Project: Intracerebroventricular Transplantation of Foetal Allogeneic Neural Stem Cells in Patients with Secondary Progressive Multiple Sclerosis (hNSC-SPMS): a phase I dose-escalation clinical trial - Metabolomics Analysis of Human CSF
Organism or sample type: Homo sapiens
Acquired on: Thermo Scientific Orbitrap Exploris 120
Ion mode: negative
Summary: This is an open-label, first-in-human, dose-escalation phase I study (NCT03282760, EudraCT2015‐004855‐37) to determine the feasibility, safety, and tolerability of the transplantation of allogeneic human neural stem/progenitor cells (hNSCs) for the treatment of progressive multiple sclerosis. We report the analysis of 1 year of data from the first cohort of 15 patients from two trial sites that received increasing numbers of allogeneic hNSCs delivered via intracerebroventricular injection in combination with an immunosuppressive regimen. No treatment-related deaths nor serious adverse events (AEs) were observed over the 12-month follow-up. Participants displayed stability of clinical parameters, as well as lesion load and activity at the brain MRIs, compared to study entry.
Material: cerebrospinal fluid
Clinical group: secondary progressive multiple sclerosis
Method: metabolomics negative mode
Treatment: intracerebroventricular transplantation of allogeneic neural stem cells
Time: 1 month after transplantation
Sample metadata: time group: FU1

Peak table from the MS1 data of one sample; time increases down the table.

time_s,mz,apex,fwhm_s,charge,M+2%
44,645.9360,2.3e5,6,-,-
44,616.9441,1.6e5,2,-,-
44,272.9581,5.3e5,5,-,-
44,618.9227,3.3e5,6,-,-
44,326.9663,3.2e5,5,-,-
44,572.9588,2.5e5,3,-,-
44,870.9397,2.3e5,6,-,-
44,590.9403,2.2e5,4,-,-
44,476.9574,2.0e5,7,-,-
44,397.9751,1.9e5,8,-,-
44,778.9566,1.3e5,2,-,-
44,91.0221,1.4e6,6,-,-
44,868.9251,8.7e5,6,-,-
44,575.9969,5.8e5,8,-,-
44,182.0128,5.6e5,8,-,-
44,908.9178,5.6e5,6,-,-
44,724.9153,5.1e5,6,-,-
44,626.9378,4.7e5,2,-,-
44,596.9368,3.5e5,2,-,-
44,497.9632,3.2e5,6,-,-
44,660.4543,3.0e5,6,-,-
44,672.4348,2.5e5,6,-,-
44,220.9446,2.2e5,4,-,-
44,680.9178,2.1e5,3,-,-
44,705.4205,2.0e5,3,-,-
44,672.9914,2.0e5,4,-,-
44,650.9278,1.8e5,3,-,-
44,654.9787,1.7e5,3,-,-
44,556.9442,1.4e6,6,-,-
44,606.9705,9.9e5,7,-,-
44,662.9086,8.2e5,5,-,-
44,663.9177,6.6e5,6,1,-
44,685.9307,5.0e5,7,-,-
44,644.9290,4.6e5,6,-,-
44,630.9594,4.3e5,8,-,-
44,839.9043,3.7e5,5,-,-
44,553.9882,3.0e5,6,-,-
44,585.9653,3.0e5,4,-,-
44,736.9246,2.8e5,6,-,-
44,347.0199,2.8e5,7,-,-
44,812.8984,2.7e5,6,-,-
44,572.9176,2.6e5,2,-,-
44,639.9166,2.3e5,2,-,-
44,521.9244,2.2e5,5,-,-
44,494.9487,2.1e5,8,-,-
45,802.9534,9.1e5,6,-,-
45,100.9856,8.6e5,6,-,-
45,590.9677,6.8e5,7,-,-
45,508.9645,6.7e5,8,-,-
45,164.9782,6.2e5,6,-,-
45,466.9538,4.9e5,8,-,-
45,726.9323,4.3e5,6,-,-
45,507.9270,3.7e5,6,-,-
45,720.8933,3.2e5,6,-,-
45,517.9574,3.2e5,7,-,-
45,655.9584,3.0e5,5,-,-
45,509.9438,2.6e5,7,-,-
45,542.9285,2.5e5,8,-,-
45,638.9192,2.5e5,5,-,-
45,884.8987,2.3e5,6,-,-
45,346.9737,2.3e5,4,-,-
45,138.9989,2.1e5,4,-,-
45,556.9157,1.9e5,3,-,-
45,182.9887,1.2e6,6,-,-
45,493.9939,7.8e5,8,1,-
45,642.9124,5.1e5,5,-,-
45,619.4528,4.4e5,6,-,-
45,601.9108,3.9e5,5,-,-
45,408.9693,3.4e5,5,-,-
45,654.8929,3.1e5,5,-,-
45,851.8843,2.9e5,5,-,-
45,658.0000,2.9e5,8,-,-
45,634.8964,2.8e5,6,-,-
45,615.9082,2.8e5,5,-,-
45,630.9031,2.8e5,6,-,-
45,753.9086,2.1e5,4,-,-
45,640.9357,2.1e5,5,-,-
45,760.8855,1.9e5,6,-,-
45,627.9344,1.9e5,4,-,-
45,651.9370,8.1e5,6,1,-
45,744.9117,7.6e5,6,-,-
45,810.8832,6.3e5,6,1,-
45,344.9582,5.0e5,9,-,-
45,524.9956,3.5e5,7,-,-
45,690.9035,3.4e5,4,-,-
45,679.9196,3.1e5,5,-,-
45,574.9075,2.6e5,3,-,-
45,671.9047,2.4e5,5,1,-
45,635.9043,2.3e5,4,-,-
45,525.4691,2.2e5,5,-,-
45,638.8903,2.1e5,7,-,-
45,826.9146,7.7e5,7,-,-
45,589.9301,6.8e5,4,-,-
45,569.9339,6.5e5,7,-,-
45,528.9324,5.1e5,6,-,-
45,548.9288,4.2e5,6,-,-
45,696.9320,4.0e5,7,-,-
45,603.9276,3.8e5,6,-,-
45,578.4512,3.5e5,6,-,-
45,675.8979,3.1e5,5,-,-
